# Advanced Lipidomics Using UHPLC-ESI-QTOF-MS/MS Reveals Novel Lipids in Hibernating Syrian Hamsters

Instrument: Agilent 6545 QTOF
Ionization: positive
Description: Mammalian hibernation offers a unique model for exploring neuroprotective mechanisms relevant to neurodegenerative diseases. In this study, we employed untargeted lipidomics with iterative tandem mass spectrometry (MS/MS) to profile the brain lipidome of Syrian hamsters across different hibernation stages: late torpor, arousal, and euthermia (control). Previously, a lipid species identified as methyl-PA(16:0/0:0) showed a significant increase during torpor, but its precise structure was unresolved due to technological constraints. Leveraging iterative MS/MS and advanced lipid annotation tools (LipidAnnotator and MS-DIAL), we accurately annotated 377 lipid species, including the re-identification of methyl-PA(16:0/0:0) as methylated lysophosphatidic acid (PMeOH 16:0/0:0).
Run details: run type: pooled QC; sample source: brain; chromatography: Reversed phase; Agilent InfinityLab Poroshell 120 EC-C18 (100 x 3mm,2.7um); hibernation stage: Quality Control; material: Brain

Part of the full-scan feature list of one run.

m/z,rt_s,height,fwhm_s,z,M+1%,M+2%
286.310,169,1.0e3,6,-,-,-
189.163,169,8.2e2,4,-,-,-
610.336,170,1.5e3,6,1,36,-
414.358,170,1.0e3,7,-,-,-
583.325,171,9.0e3,5,1,31,-
325.286,171,3.7e3,8,1,19,-
383.338,171,2.8e3,9,1,37,-
623.316,171,2.7e3,5,-,-,-
357.242,171,2.2e3,5,1,33,-
415.294,171,1.5e3,4,-,-,-
645.299,171,1.4e3,4,-,-,-
622.248,171,1.2e3,6,-,-,-
601.335,171,1.2e3,5,-,-,-
341.303,171,8.0e2,7,-,-,-
416.372,171,7.6e2,42,-,-,-
343.296,172,6.3e3,7,1,22,-
606.275,172,2.7e3,6,1,31,-
538.362,172,2.2e3,4,1,31,-
959.609,172,2.0e3,4,1,75,-
462.296,172,2.0e3,6,-,-,-
712.220,172,1.7e3,7,1,34,-
644.230,172,1.6e3,5,-,-,-
981.590,172,1.6e3,4,-,-,-
518.262,172,1.2e3,5,-,-,-
566.260,172,1.2e3,6,-,-,-
546.254,172,1.2e3,5,-,-,-
463.310,172,8.3e2,6,-,-,-
666.212,172,8.2e2,5,-,-,-
632.268,172,8.2e2,5,-,-,-
540.244,172,8.1e2,5,-,-,-
552.306,174,8.9e3,5,1,27,-
548.296,174,7.0e3,6,1,26,6
574.288,174,3.4e3,5,1,30,-
570.278,174,3.2e3,6,1,28,-
493.340,174,2.3e3,4,-,-,-
592.259,174,2.2e3,6,-,-,-
674.263,174,7.9e2,6,-,-,-
323.269,174,7.8e2,7,-,-,-
435.286,175,3.6e3,4,1,23,-
410.374,175,1.7e3,10,1,33,-
